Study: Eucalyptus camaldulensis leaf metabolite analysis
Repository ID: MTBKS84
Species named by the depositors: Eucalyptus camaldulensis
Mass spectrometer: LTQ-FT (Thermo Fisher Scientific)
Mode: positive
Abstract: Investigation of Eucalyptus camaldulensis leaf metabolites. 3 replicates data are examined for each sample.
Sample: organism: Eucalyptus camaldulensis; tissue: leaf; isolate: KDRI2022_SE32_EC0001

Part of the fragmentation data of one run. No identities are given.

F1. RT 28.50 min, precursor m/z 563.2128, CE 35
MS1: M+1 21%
'353.151','100'; '203.156','29'; '383.162','25'; '401.257','17'; '545.221','6'; '381.086','5'; '202.117','5'; '533.431','5'; '204.105','4'; '201.055','3'; '205.175','3'; '503.304','3'; '534.513','2'; '548.274','2'

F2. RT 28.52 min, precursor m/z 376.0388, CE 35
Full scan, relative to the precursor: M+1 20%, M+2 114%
'307.979','100'

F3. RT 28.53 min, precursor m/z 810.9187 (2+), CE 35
'736.577','100'; '680.052','53'; '1164.477','17'; '787.879','12'; '1165.508','11'; '788.518','10'; '737.438','9'; '665.824','9'; '1065.489','8'; '793.227','8'; '666.461','8'; '723.056','8'; '722.378','8'; '1221.574','7'; '680.949','6'; '727.596','5'; '1222.612','5'; '994.480','4'

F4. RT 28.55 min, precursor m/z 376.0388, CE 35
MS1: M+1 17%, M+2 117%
'307.955','100'

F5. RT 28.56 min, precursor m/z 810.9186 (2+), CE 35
'736.600','100'; '679.823','28'; '680.449','22'; '1164.494','17'; '788.110','16'; '722.635','15'; '666.055','12'; '1165.562','9'; '737.445','8'; '1065.437','7'; '1221.571','7'; '793.561','6'; '727.681','4'; '1222.609','4'; '994.416','4'; '1066.470','4'; '801.708','3'; '792.788','3'

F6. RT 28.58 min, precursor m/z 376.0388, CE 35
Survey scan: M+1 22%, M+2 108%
'307.986','100'

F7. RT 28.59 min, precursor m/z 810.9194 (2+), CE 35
'736.355','100'; '680.070','74'; '736.999','67'; '788.149','30'; '1164.536','25'; '666.049','22'; '722.469','14'; '1221.530','12'; '1165.540','12'; '1065.497','11'; '793.603','11'; '723.072','9'; '727.756','8'; '994.369','8'; '1222.615','7'; '680.953','6'; '1066.476','6'; '801.746','5'

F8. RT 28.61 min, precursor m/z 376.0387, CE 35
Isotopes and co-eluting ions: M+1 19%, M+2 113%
'307.977','100'

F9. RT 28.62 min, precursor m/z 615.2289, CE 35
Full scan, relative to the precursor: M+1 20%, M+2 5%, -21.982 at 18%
'453.197','100'; '409.302','6'; '291.140','3'

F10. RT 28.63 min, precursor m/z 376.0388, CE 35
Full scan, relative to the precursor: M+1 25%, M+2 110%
'307.969','100'

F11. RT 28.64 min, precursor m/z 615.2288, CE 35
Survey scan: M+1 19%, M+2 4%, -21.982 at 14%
'453.202','100'; '409.210','5'; '291.253','3'

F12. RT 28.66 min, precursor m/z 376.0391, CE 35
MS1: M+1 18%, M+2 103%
'307.976','100'

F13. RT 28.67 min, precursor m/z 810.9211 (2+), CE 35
'736.376','100'; '737.013','70'; '679.808','47'; '680.475','39'; '788.077','29'; '1164.544','25'; '666.128','24'; '722.681','19'; '1165.526','15'; '1065.487','13'; '1221.533','10'; '793.437','8'; '727.675','7'; '1222.576','6'; '994.440','6'; '1066.541','6'; '792.797','5'; '801.640','5'

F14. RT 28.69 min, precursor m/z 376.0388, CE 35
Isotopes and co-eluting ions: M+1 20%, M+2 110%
'307.966','100'

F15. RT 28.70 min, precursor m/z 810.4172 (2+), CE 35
'736.374','100'; '680.066','87'; '737.018','74'; '788.126','28'; '1164.519','28'; '666.141','23'; '1165.609','16'; '722.420','14'; '1065.471','13'; '1221.554','12'; '793.528','12'; '723.029','10'; '727.701','8'; '801.735','7'; '994.436','7'; '680.955','7'; '1066.482','6'; '1222.569','6'

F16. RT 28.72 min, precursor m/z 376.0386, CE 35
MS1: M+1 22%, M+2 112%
'307.976','100'

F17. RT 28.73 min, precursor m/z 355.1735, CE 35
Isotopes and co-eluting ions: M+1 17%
'201.063','100'; '203.079','87'; '337.207','48'; '193.190','31'; '185.038','13'; '295.220','12'; '163.040','7'; '235.238','5'; '289.151','4'; '283.251','4'; '319.357','4'; '265.254','3'; '346.147','3'; '311.274','3'; '299.086','3'; '243.264','2'; '285.074','2'; '281.260','2'

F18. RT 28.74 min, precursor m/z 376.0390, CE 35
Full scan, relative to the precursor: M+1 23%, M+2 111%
'307.981','100'

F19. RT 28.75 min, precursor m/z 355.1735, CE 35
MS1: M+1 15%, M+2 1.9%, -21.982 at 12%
'201.015','100'; '203.114','97'; '337.190','59'; '193.209','22'; '185.144','18'; '265.166','8'; '319.188','6'; '235.254','5'; '295.327','5'; '163.156','5'; '289.062','4'; '259.207','4'; '271.161','4'; '279.064','4'; '311.770','3'; '253.120','3'

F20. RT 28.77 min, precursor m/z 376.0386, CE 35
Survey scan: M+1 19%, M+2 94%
'307.971','100'

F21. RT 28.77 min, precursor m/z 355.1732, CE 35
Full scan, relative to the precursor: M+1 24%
'203.122','100'; '337.220','95'; '201.031','67'; '193.104','20'; '185.172','13'; '295.225','9'; '235.140','8'; '289.112','7'; '259.240','6'; '319.149','5'; '345.986','4'; '265.225','4'; '274.299','3'; '163.161','3'; '283.228','3'; '271.066','2'; '327.202','2'

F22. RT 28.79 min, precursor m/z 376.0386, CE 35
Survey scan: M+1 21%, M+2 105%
'307.946','100'

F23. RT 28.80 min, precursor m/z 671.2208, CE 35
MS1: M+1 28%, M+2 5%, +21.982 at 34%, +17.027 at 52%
'489.289','100'; '509.228','49'; '401.247','45'; '653.255','40'; '474.309','37'; '355.259','28'; '475.458','19'; '339.078','18'; '482.959','17'; '641.070','15'; '205.075','12'; '501.072','12'; '491.399','10'; '623.215','10'; '551.177','9'; '634.850','8'; '611.240','8'; '508.172','8'

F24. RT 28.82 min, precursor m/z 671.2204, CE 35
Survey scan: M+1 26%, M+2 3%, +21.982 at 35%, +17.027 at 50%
'489.274','100'; '474.072','68'; '401.153','52'; '509.228','47'; '355.138','46'; '653.443','45'; '482.941','20'; '500.872','20'; '205.180','19'; '339.092','15'; '652.811','14'; '627.344','13'; '625.144','12'; '641.383','11'; '654.427','9'; '475.218','9'; '533.119','8'; '607.089','7'

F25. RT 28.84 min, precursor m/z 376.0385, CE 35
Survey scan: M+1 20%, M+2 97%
'307.974','100'

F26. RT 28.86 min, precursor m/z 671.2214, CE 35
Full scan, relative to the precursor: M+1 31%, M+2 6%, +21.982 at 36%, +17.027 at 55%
'489.266','100'; '474.311','62'; '401.172','58'; '653.293','50'; '205.099','28'; '509.340','21'; '339.140','21'; '475.262','16'; '482.941','12'; '355.206','10'; '609.242','10'; '500.799','10'; '627.372','8'; '473.669','8'; '539.067','7'; '616.672','7'; '641.198','7'; '368.996','7'

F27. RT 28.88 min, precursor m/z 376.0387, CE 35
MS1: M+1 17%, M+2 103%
'307.982','100'

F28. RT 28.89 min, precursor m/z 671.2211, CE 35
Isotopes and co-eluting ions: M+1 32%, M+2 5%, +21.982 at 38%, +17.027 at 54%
'489.239','100'; '474.078','60'; '401.226','44'; '653.152','38'; '641.187','19'; '509.167','17'; '623.306','14'; '483.026','13'; '635.194','9'; '501.073','9'; '205.134','9'; '611.367','8'; '339.041','8'; '654.274','7'; '355.170','7'; '625.046','7'; '627.283','7'; '490.098','7'

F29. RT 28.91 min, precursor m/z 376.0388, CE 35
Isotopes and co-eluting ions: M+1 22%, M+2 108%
'307.979','100'

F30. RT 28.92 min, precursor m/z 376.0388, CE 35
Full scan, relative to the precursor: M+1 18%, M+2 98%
'307.969','100'
